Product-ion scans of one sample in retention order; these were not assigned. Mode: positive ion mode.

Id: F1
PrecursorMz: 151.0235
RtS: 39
# Product m/z|height
66.018|29
67.019|9
68.014|7
68.981|100
69.984|13
70.980|10
82.014|21
86.994|38
96.988|9
110.009|48
111.006|11
112.010|7
128.020|24
130.020|9

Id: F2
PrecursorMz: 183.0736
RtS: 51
# Product m/z|height
61.028|9
69.033|100
73.030|5
77.038|5
81.034|10
83.050|34
85.028|18
87.047|9
91.055|5
99.041|12
103.045|7
104.107|6
107.049|6
111.042|9

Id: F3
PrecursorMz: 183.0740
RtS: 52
# Product m/z|height
67.053|9
69.033|100
71.051|10
79.055|13
83.049|21
85.028|29
87.046|8
91.056|17
95.050|12
99.043|10
111.043|10
119.048|10
137.060|10
147.024|8

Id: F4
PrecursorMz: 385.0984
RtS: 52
# Product m/z|height
69.072|9
85.029|25
99.063|9
111.041|12
120.997|12
139.004|11
141.969|8
145.052|15
145.108|8
163.059|15
203.060|16
205.067|100
206.082|10
207.070|9

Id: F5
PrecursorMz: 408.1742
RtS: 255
# Product m/z|height
95.100|7
105.076|7
105.126|6
107.086|5
123.078|22
133.066|15
151.076|100
152.080|16
173.040|8
191.042|5
191.072|6
242.765|6
375.684|6

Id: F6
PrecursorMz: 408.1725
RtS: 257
# Product m/z|height
93.071|6
95.085|18
105.073|11
107.052|6
123.080|29
133.063|8
151.075|100
151.161|6
152.078|13
169.081|14
272.999|5

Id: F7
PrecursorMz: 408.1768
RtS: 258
# Product m/z|height
95.088|5
95.103|6
96.117|4
105.072|13
123.080|22
133.065|13
134.071|5
151.075|100
152.079|7
169.084|10

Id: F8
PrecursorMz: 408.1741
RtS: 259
# Product m/z|height
105.069|21
106.075|4
109.064|5
123.079|21
133.065|15
151.077|100
152.081|8
169.090|5
211.145|5

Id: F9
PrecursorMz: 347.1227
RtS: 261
# Product m/z|height
69.070|100
71.010|15
73.028|27
85.027|39
97.065|27
101.026|21
103.040|7
113.023|39
131.032|7
133.097|6
137.055|7
141.018|20
159.028|7
171.103|18

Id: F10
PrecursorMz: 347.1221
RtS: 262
# Product m/z|height
69.070|100
70.073|10
71.012|13
73.029|30
85.029|56
97.033|12
97.064|24
99.007|11
103.038|14
113.024|38
131.035|10
141.018|17
159.026|13
171.102|34

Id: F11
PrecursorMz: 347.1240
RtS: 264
# Product m/z|height
69.069|100
71.014|12
73.028|21
85.030|33
97.029|12
97.065|33
101.022|13
103.038|11
113.025|40
115.075|8
131.031|11
141.020|34
159.025|9
171.102|24

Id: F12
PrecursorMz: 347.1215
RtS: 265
# Product m/z|height
69.070|100
70.072|11
71.012|15
73.030|15
85.029|42
97.066|27
101.023|10
113.023|56
117.021|8
131.034|10
141.021|20
159.029|13
159.068|9
171.103|29

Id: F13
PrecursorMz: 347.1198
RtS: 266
# Product m/z|height
69.070|100
70.072|9
71.011|24
73.029|18
85.027|60
97.066|43
99.007|10
101.025|17
113.023|58
131.034|8
141.018|24
159.039|11
169.045|10
171.099|25

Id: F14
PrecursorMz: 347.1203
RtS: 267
# Product m/z|height
69.069|100
71.013|31
73.030|28
85.027|50
97.031|9
97.065|56
101.023|20
103.040|15
113.024|58
131.033|14
141.018|29
155.039|10
171.104|36
215.055|9

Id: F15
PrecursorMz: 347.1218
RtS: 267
# Product m/z|height
69.069|100
71.012|19
73.028|22
85.028|57
97.065|27
101.022|19
103.037|13
113.024|32
131.033|8
141.021|11
159.031|11
169.049|9
171.101|18
172.110|8

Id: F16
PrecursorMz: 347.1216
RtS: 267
# Product m/z|height
69.070|100
71.012|21
73.026|30
73.062|14
85.029|32
97.064|43
101.023|15
103.039|13
113.024|40
131.033|14
141.018|21
159.027|14
169.051|23
171.100|39

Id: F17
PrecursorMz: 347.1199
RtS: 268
# Product m/z|height
69.070|100
71.015|12
73.028|15
85.028|49
97.029|11
97.065|44
99.005|8
101.022|16
103.039|14
113.022|57
131.034|17
141.019|20
169.044|10
171.101|20

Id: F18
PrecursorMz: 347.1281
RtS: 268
# Product m/z|height
69.070|100
73.028|29
73.068|10
85.028|47
97.027|14
97.063|32
99.008|10
101.025|14
103.037|12
113.021|29
131.033|10
141.016|20
159.026|13
171.099|20

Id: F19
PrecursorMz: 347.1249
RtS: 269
# Product m/z|height
69.070|100
71.013|13
73.029|27
85.028|57
97.027|15
97.063|37
99.039|11
103.036|12
113.024|43
113.053|11
131.033|16
141.017|30
159.028|25
171.102|42

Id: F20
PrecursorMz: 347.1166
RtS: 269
# Product m/z|height
69.069|100
70.074|15
73.027|29
85.028|56
85.055|9
97.032|9
97.066|31
101.021|29
103.038|16
113.024|60
131.033|19
141.017|32
159.035|9
171.101|27

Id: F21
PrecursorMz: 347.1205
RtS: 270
# Product m/z|height
69.070|100
71.010|7
73.029|14
73.063|10
85.028|27
97.029|13
97.065|25
101.022|13
103.037|6
113.025|27
131.033|18
141.019|19
169.046|7
171.099|34

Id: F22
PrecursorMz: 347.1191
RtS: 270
# Product m/z|height
69.070|100
71.011|11
73.028|30
73.065|7
85.027|48
97.065|32
101.025|14
103.037|13
113.023|37
115.075|7
131.034|14
141.018|14
171.104|20
302.203|8

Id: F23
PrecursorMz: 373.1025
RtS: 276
# Product m/z|height
85.027|9
105.032|100
106.038|6
126.100|6
141.018|20
177.039|5
179.069|17
193.084|7
197.083|11

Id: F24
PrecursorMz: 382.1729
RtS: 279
# Product m/z|height
69.070|89
70.074|9
73.062|12
97.028|7
97.066|34
98.071|7
113.024|18
115.077|45
141.017|22
142.017|7
159.030|7
171.100|100
172.114|10
189.110|29

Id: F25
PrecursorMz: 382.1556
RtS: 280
# Product m/z|height
69.069|83
70.073|10
73.065|8
85.025|9
97.063|49
113.027|7
115.076|51
131.036|5
141.020|33
159.026|6
163.044|7
171.101|100
172.107|15
189.115|28

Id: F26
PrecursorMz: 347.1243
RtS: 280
# Product m/z|height
69.069|100
70.073|8
71.014|12
73.029|20
85.029|30
97.026|6
97.064|27
101.023|21
113.022|37
131.034|11
137.068|7
141.018|18
159.029|7
171.098|29

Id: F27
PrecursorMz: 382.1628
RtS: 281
# Product m/z|height
69.070|71
74.073|5
85.029|8
85.061|5
97.064|31
113.022|5
115.075|60
141.017|22
159.028|8
160.030|5
171.101|100
172.102|12
189.111|26

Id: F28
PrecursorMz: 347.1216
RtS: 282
# Product m/z|height
69.069|100
70.071|20
71.012|23
73.028|31
85.030|49
97.026|15
97.065|27
99.006|10
101.023|13
113.025|43
131.033|17
141.021|17
159.031|18
171.101|38

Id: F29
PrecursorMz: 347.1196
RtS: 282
# Product m/z|height
69.070|100
70.073|10
71.013|23
73.026|31
85.027|52
97.028|18
97.065|36
101.025|18
103.040|16
113.021|65
131.032|25
141.020|31
159.031|19
171.101|43

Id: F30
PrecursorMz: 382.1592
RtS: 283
# Product m/z|height
69.069|66
85.029|6
97.063|30
98.066|7
113.021|11
115.076|53
141.018|30
159.029|7
171.101|100
172.110|9
189.109|27
190.125|5

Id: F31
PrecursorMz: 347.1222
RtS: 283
# Product m/z|height
69.070|100
71.012|16
73.028|29
85.028|34
97.028|8
97.066|37
98.067|8
99.007|9
101.022|13
113.023|64
131.032|11
141.018|18
159.027|13
171.099|25

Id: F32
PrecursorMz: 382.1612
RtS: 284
# Product m/z|height
69.069|88
73.066|5
75.043|6
85.027|7
97.064|39
98.069|5
115.075|60
116.076|6
117.056|5
141.018|25
159.027|10
171.100|100
172.106|11
189.110|28

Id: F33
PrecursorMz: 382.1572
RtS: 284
# Product m/z|height
69.070|91
70.073|8
73.065|8
85.028|8
97.066|52
115.075|79
116.077|7
131.037|9
141.018|44
159.028|7
171.101|100
172.105|11
189.112|33
190.116|6

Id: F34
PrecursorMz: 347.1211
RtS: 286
# Product m/z|height
69.070|100
71.012|14
73.027|25
85.028|32
97.027|12
97.065|37
101.023|15
113.023|37
115.076|7
131.034|12
141.018|21
159.031|9
171.101|23
172.106|6

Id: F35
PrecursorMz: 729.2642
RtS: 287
# Product m/z|height
97.065|6
115.073|8
145.058|6
171.099|24
189.112|100
190.111|19
347.134|26
348.133|4
365.154|5

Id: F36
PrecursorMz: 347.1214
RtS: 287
# Product m/z|height
69.070|100
71.012|16
73.028|20
73.064|10
85.027|49
97.029|7
97.064|38
101.025|7
103.039|9
113.023|42
131.034|15
141.017|15
159.027|16
171.103|26

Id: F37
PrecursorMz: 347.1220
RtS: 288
# Product m/z|height
69.070|100
71.012|15
73.028|19
73.064|10
85.029|33
97.029|9
97.065|37
101.023|8
103.041|7
113.025|41
131.034|9
141.018|15
159.027|9
171.101|30

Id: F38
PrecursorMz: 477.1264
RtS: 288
# Product m/z|height
97.039|4
99.044|5
127.048|8
153.058|5
163.038|100
164.037|6
165.051|5
203.095|5
297.075|7
315.081|10
325.100|22
326.091|6

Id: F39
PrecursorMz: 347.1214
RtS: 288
# Product m/z|height
69.034|7
69.071|100
71.012|15
73.027|30
73.063|12
85.027|50
97.029|11
97.064|35
103.038|9
113.022|53
131.032|18
141.019|27
159.024|14
171.101|33

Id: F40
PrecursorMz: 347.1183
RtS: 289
# Product m/z|height
69.070|100
71.013|22
73.028|27
73.066|10
85.028|44
97.028|13
97.065|45
101.025|15
103.039|18
113.022|40
131.033|14
141.018|17
159.028|13
171.102|24

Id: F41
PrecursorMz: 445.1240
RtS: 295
# Product m/z|height
145.030|18
177.054|100
178.059|11
188.096|5
267.084|4

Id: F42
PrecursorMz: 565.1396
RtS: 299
# Product m/z|height
379.091|22
397.091|40
409.091|100
427.105|97
445.109|39
457.121|27
469.117|38
481.110|33
499.121|39
500.120|21
511.125|76
529.136|84
530.131|23
547.144|65

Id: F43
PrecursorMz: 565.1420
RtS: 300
# Product m/z|height
379.084|51
397.092|48
409.092|69
410.100|25
427.101|100
445.112|36
457.112|39
469.121|39
481.110|33
499.122|36
511.125|62
529.131|76
547.144|40
565.147|25

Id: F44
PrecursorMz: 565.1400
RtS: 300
# Product m/z|height
379.079|46
391.074|30
409.094|50
427.099|100
428.103|32
445.108|36
457.119|24
469.113|34
481.105|31
493.109|33
499.123|44
511.126|67
529.134|76
547.139|59

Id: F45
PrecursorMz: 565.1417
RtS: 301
# Product m/z|height
379.080|37
397.088|28
409.094|71
427.104|100
428.105|26
445.113|34
457.115|30
481.115|43
499.123|47
511.122|66
512.126|31
529.134|66
547.145|56
548.141|30

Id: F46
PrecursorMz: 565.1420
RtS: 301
# Product m/z|height
379.083|39
391.077|30
397.090|26
409.089|93
427.100|100
428.100|35
445.107|40
457.107|32
475.116|27
481.116|47
499.122|37
511.123|75
529.132|97
547.148|53

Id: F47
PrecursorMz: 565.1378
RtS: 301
# Product m/z|height
379.083|35
391.082|39
409.092|64
410.098|29
427.103|100
428.106|38
445.113|46
457.109|46
469.109|31
481.113|29
499.121|49
511.124|72
529.132|100
547.142|59

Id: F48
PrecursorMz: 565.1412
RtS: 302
# Product m/z|height
379.081|48
397.090|32
409.091|74
427.102|100
428.103|21
445.108|27
457.114|22
481.108|33
493.110|22
499.123|37
511.121|76
529.131|61
530.135|23
547.141|36

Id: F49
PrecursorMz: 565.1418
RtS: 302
# Product m/z|height
379.082|32
391.077|20
409.091|85
410.098|27
427.103|100
428.100|21
445.112|28
457.108|22
481.114|21
499.120|31
511.117|49
512.123|22
529.137|54
547.141|42

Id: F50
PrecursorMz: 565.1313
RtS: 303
# Product m/z|height
379.082|34
409.090|92
427.101|100
428.100|44
445.117|40
457.114|30
475.115|30
481.113|47
493.106|31
499.124|51
511.121|72
529.137|60
530.142|40
547.144|54

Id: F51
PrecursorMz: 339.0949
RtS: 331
# Product m/z|height
69.029|6
117.033|6
127.037|9
145.028|26
177.055|100
178.060|11
228.039|5
231.094|5

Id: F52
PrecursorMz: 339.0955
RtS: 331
# Product m/z|height
85.031|5
99.043|5
145.027|42
149.090|5
177.055|100
178.059|14
179.065|6
290.090|5

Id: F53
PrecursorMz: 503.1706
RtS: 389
# Product m/z|height
85.028|20
137.058|100
138.069|11
161.059|28
163.074|15
175.074|55
176.080|10
187.073|8
199.072|15
291.105|16
292.108|9
295.151|9
311.126|53
323.127|27

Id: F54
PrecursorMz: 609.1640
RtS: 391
# Product m/z|height
85.028|12
129.059|11
147.044|39
163.039|19
177.053|7
301.070|100
301.197|7
302.080|17
309.097|18
325.079|8
429.116|6
463.124|65
464.121|15
464.272|6

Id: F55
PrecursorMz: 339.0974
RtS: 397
# Product m/z|height
145.031|20
177.053|100
178.058|12

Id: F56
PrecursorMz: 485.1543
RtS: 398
# Product m/z|height
71.050|21
85.028|28
97.028|5
121.030|5
129.054|8
145.034|6
147.071|6
157.186|5
175.172|5
177.057|100
178.059|6
179.069|6
336.790|5
339.114|15

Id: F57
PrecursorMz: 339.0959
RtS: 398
# Product m/z|height
69.034|5
117.032|6
145.029|25
177.055|100
178.059|17

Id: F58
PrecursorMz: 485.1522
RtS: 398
# Product m/z|height
71.049|27
85.028|40
129.058|9
145.028|6
177.055|100
178.060|6
179.068|8
287.093|5
339.107|8

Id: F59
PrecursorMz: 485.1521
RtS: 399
# Product m/z|height
71.049|26
85.028|40
127.035|4
129.054|22
147.065|11
177.054|100
178.059|11
339.101|14

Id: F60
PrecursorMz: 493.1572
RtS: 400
# Product m/z|height
145.027|4
177.055|100
178.057|14
195.071|5
243.103|4
257.120|8
313.180|9
339.108|23
340.108|6

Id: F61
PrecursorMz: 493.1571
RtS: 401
# Product m/z|height
145.027|4
177.054|100
178.057|12
195.068|5
257.119|8
313.184|12
314.198|6
339.108|26
340.113|5

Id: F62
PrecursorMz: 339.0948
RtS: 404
# Product m/z|height
97.028|6
117.033|5
145.028|32
177.054|100
178.060|12

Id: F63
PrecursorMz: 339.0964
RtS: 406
# Product m/z|height
117.034|4
145.029|31
177.055|100
178.057|11

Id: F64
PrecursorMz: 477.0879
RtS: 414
# Product m/z|height
95.092|7
109.101|6
131.081|5
151.076|6
163.042|14
165.133|5
177.057|13
195.057|6
283.169|7
301.070|100
302.070|24
303.073|7

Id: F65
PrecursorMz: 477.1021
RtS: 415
# Product m/z|height
85.030|5
149.089|7
163.044|9
164.038|5
177.058|22
195.178|6
301.073|100
301.199|6
302.090|15
307.089|7
317.105|10
321.104|7

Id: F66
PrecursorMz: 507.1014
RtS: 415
# Product m/z|height
163.040|11
179.140|4
331.080|100
331.177|6
332.083|18
333.132|7

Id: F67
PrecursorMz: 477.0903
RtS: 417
# Product m/z|height
163.039|15
177.052|8
301.071|100
302.070|17
325.125|6

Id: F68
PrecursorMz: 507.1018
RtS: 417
# Product m/z|height
331.081|100
331.227|4
332.080|29
332.129|11

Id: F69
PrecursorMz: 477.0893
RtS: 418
# Product m/z|height
147.040|7
163.039|22
301.072|100
302.076|17

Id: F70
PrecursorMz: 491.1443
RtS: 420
# Product m/z|height
97.030|6
145.028|6
153.055|7
177.055|100
177.120|6
178.055|13
331.079|43
332.089|6
339.116|21
453.891|4

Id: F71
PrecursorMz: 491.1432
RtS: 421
# Product m/z|height
97.027|13
145.033|5
153.050|6
177.053|100
178.058|16
195.060|4
331.080|42
332.082|7
339.110|27
340.102|6

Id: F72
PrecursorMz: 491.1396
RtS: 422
# Product m/z|height
145.026|5
177.056|100
178.056|11
195.066|7
331.083|30
339.110|20

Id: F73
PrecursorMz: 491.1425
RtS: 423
# Product m/z|height
97.028|7
145.029|6
177.055|100
178.060|16
195.063|5
331.081|20
339.108|30

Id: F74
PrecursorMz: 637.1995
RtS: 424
# Product m/z|height
135.119|5
146.062|5
163.021|5
177.054|100
177.216|5
178.057|8
179.069|5
236.139|5
323.111|6
323.213|5
331.068|6
339.107|31
340.110|10
491.217|5

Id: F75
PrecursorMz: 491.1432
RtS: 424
# Product m/z|height
97.030|6
145.028|7
153.057|7
177.055|100
178.060|11
195.063|5
331.084|11
339.112|16

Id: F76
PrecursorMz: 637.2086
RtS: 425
# Product m/z|height
97.031|11
129.047|6
175.013|6
177.055|100
178.065|6
179.053|6
205.046|6
263.111|8
321.134|6
323.112|9
339.104|42
340.128|13
491.150|8
493.131|6

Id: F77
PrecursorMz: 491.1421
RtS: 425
# Product m/z|height
97.030|5
145.026|6
153.057|4
177.056|100
178.057|11
195.061|5
331.087|7
339.109|18
340.108|6

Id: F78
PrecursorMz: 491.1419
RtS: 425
# Product m/z|height
97.029|6
145.027|7
153.056|5
177.055|100
178.059|13
195.063|5
331.080|7
339.107|20
340.104|4

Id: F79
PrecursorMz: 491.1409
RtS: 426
# Product m/z|height
97.029|6
145.030|5
153.056|4
177.054|100
178.059|11
195.062|6
331.080|9
339.105|20

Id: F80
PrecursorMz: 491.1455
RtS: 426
# Product m/z|height
97.028|6
145.030|5
153.054|5
177.055|100
178.056|17
195.062|5
331.076|9
339.107|28
340.109|4

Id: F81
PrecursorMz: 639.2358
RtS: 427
# Product m/z|height
97.029|55
129.046|10
177.056|100
178.056|19
195.092|7
207.138|8
208.138|13
217.058|8
235.055|9
253.067|7
325.102|10
339.104|19
340.111|9
340.154|7

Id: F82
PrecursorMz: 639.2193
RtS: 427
# Product m/z|height
97.029|31
163.039|6
177.055|100
178.063|6
179.068|7
207.134|16
235.059|8
242.989|6
253.081|11
281.091|6
324.110|8
325.101|7
339.110|18
339.182|6

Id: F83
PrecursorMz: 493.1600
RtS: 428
# Product m/z|height
145.024|6
177.057|100
178.055|12
195.057|9
195.090|6
196.079|6
220.171|5
249.084|5
331.085|26
332.089|14
339.109|15
340.109|8

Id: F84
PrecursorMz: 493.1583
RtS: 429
# Product m/z|height
131.109|5
145.028|10
177.054|100
178.062|23
229.218|4
321.099|5
331.079|33
332.083|16
339.113|11
340.140|5

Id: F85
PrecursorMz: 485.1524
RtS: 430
# Product m/z|height
85.028|4
129.059|8
145.025|11
147.078|5
177.054|100
178.060|28
179.069|5
321.099|6
339.102|5

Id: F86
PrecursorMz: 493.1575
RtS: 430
# Product m/z|height
145.026|6
177.054|100
178.061|13
321.098|5
331.084|21
339.102|12
340.116|5

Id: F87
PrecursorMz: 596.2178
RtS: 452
# Product m/z|height
71.050|6
85.031|7
111.042|6
129.055|7
147.064|14
163.040|100
164.039|9
177.058|6
181.059|9
192.070|6
309.091|6
325.087|43
326.095|16
525.750|6

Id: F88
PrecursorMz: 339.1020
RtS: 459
# Product m/z|height
118.048|7
145.026|29
146.032|6
177.057|100
178.058|15
207.118|8
280.086|6

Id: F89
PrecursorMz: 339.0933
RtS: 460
# Product m/z|height
85.028|7
97.026|6
117.033|5
145.028|29
146.031|5
177.054|100
178.060|12

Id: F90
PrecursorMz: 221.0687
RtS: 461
# Product m/z|height
77.038|8
91.053|10
105.068|10
107.047|9
121.064|15
123.044|9
131.086|8
144.053|7
147.042|10
151.038|100
152.045|7
165.020|16
165.055|35
203.068|10

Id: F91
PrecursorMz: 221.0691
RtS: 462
# Product m/z|height
91.057|11
93.069|12
105.070|14
107.048|14
121.063|22
131.089|13
144.056|12
147.049|10
151.039|100
152.040|12
159.081|19
165.018|18
165.056|58
203.069|16

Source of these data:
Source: Eremophila glabra
Acquired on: micrOTOF-Q II
Preparation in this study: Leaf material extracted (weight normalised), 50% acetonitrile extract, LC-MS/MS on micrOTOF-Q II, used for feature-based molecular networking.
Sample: phylogenetic clade: h14; setting: southwestern temperate; material: leaf extract
Project: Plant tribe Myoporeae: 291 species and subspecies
